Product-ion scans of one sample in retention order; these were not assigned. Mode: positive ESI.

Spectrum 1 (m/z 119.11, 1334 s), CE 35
  60.04 : 276
  68.94 : 156
  73.13 : 51
  88.02 : 46
  91.06 : 391
  98.34 : 1000
  99.08 : 130
  101.11 : 44
  101.83 : 40
  105.14 : 73
  107.30 : 768
  108.05 : 40
  110.06 : 515
  113.95 : 45
  116.23 : 59
  118.85 : 389

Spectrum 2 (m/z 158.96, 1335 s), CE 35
  91.02 : 164
  96.92 : 1000
  107.04 : 71
  113.00 : 54
  114.86 : 251
  116.94 : 75
  117.95 : 146
  129.01 : 129
  131.03 : 44
  138.22 : 102

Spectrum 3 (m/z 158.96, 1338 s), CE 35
  91.00 : 179
  96.99 : 1000
  107.02 : 96
  112.97 : 57
  114.24 : 58
  114.97 : 217
  116.97 : 116
  117.91 : 175
  128.97 : 103
  131.14 : 59
  138.20 : 78
  147.51 : 46

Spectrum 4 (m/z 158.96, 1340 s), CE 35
  90.90 : 194
  96.87 : 1000
  107.03 : 56
  112.92 : 56
  114.95 : 199
  116.93 : 123
  117.96 : 158
  128.96 : 106
  131.08 : 42
  137.98 : 48
  140.94 : 51
  146.76 : 60

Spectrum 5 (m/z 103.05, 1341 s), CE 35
  59.91 : 707
  81.82 : 1000
  90.77 : 778

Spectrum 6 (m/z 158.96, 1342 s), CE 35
  90.90 : 171
  96.89 : 1000
  106.98 : 83
  112.94 : 52
  114.11 : 40
  115.00 : 180
  116.96 : 130
  117.91 : 169
  128.86 : 85
  131.13 : 46
  138.32 : 83

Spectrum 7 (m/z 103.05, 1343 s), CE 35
  59.95 : 638
  81.82 : 1000
  90.75 : 739

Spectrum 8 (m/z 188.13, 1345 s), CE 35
  146.91 : 67
  170.13 : 1000

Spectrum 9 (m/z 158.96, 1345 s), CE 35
  90.97 : 159
  97.01 : 1000
  106.96 : 114
  113.05 : 74
  114.10 : 42
  114.94 : 227
  116.98 : 116
  118.00 : 165
  128.91 : 118
  131.13 : 41
  138.62 : 41
  147.43 : 43

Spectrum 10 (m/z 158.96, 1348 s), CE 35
  90.91 : 175
  96.99 : 1000
  106.93 : 60
  112.98 : 57
  113.92 : 41
  114.97 : 221
  117.01 : 121
  117.94 : 162
  129.01 : 99
  131.03 : 50
  138.15 : 91
  147.09 : 69

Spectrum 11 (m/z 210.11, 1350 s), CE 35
  127.04 : 60
  150.35 : 50
  151.09 : 125
  164.10 : 79
  167.95 : 405
  168.94 : 1000
  180.17 : 77
  182.27 : 280
  187.02 : 443
  192.10 : 370
  193.18 : 215
  194.12 : 79
  195.22 : 568
  210.03 : 42

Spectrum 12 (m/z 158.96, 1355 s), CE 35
  90.99 : 173
  96.97 : 1000
  107.02 : 65
  113.02 : 69
  114.02 : 42
  114.93 : 198
  116.97 : 85
  117.98 : 161
  128.99 : 117
  131.06 : 43
  138.69 : 45
  146.87 : 66

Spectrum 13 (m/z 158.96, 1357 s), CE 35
  90.93 : 146
  96.93 : 1000
  106.97 : 63
  112.90 : 54
  115.01 : 195
  116.93 : 107
  117.97 : 127
  128.89 : 102
  138.28 : 80
  146.77 : 54

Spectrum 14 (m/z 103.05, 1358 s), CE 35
  59.99 : 747
  81.82 : 1000
  90.72 : 681

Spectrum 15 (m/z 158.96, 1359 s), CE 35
  90.91 : 143
  96.88 : 1000
  107.04 : 61
  113.00 : 64
  114.29 : 44
  115.00 : 179
  116.96 : 109
  117.99 : 141
  128.88 : 131
  130.89 : 41
  138.33 : 117
  147.49 : 42

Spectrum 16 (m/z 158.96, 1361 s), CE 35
  90.96 : 53
  96.90 : 334
  106.95 : 524
  115.01 : 60
  116.94 : 1000
  117.98 : 47
  138.25 : 40
  146.36 : 43

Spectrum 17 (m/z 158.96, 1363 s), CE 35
  91.00 : 63
  97.03 : 368
  106.96 : 483
  115.01 : 64
  116.16 : 41
  116.96 : 1000
  117.99 : 43
  137.43 : 52
  138.40 : 45
  146.51 : 44

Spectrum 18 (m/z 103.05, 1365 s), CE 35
  59.92 : 637
  81.81 : 1000
  90.70 : 724

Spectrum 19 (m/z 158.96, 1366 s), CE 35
  90.99 : 227
  96.91 : 1000
  107.00 : 66
  112.98 : 67
  115.00 : 198
  117.17 : 96
  118.03 : 125
  129.00 : 94
  131.05 : 60
  138.28 : 80
  146.77 : 46

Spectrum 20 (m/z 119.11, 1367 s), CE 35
  59.91 : 288
  69.07 : 110
  91.08 : 398
  98.41 : 1000
  101.08 : 99
  107.32 : 648
  108.03 : 92
  109.96 : 522
  118.90 : 283

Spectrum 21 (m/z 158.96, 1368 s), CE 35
  91.01 : 60
  96.88 : 295
  106.99 : 516
  114.92 : 64
  116.98 : 1000
  117.98 : 53
  137.77 : 61

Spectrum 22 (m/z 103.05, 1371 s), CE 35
  59.99 : 584
  81.81 : 1000
  90.72 : 678

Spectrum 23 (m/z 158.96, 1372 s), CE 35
  90.95 : 144
  96.91 : 1000
  106.94 : 77
  112.92 : 46
  114.95 : 225
  117.00 : 124
  118.01 : 201
  129.02 : 119
  138.23 : 70
  147.43 : 61

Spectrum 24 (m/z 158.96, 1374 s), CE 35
  90.93 : 166
  96.87 : 1000
  106.93 : 40
  112.99 : 55
  114.93 : 156
  117.01 : 95
  118.00 : 126
  128.91 : 86
  131.08 : 43
  138.22 : 67

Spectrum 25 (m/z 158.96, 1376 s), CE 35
  90.94 : 54
  96.97 : 336
  107.06 : 479
  114.97 : 68
  116.92 : 1000
  117.96 : 58
  137.52 : 63
  146.21 : 41

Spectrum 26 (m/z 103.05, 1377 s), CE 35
  59.88 : 530
  81.82 : 1000
  90.77 : 535

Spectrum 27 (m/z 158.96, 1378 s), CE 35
  90.90 : 154
  96.86 : 1000
  106.98 : 54
  113.02 : 64
  114.99 : 182
  116.91 : 88
  117.94 : 160
  128.98 : 106
  131.04 : 53
  137.99 : 57
  147.28 : 67

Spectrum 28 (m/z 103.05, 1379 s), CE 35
  59.95 : 675
  81.85 : 1000
  90.73 : 662

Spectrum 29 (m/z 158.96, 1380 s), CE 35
  90.95 : 55
  96.91 : 310
  107.06 : 497
  114.93 : 60
  116.95 : 1000
  117.97 : 55
  137.77 : 54
  146.28 : 47

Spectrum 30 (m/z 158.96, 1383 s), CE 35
  90.99 : 184
  96.92 : 1000
  106.91 : 64
  112.90 : 53
  115.06 : 210
  116.97 : 84
  117.88 : 144
  128.86 : 105
  131.00 : 54
  138.25 : 59
  147.15 : 69

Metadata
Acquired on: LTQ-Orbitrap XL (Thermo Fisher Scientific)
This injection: blank injection
Study: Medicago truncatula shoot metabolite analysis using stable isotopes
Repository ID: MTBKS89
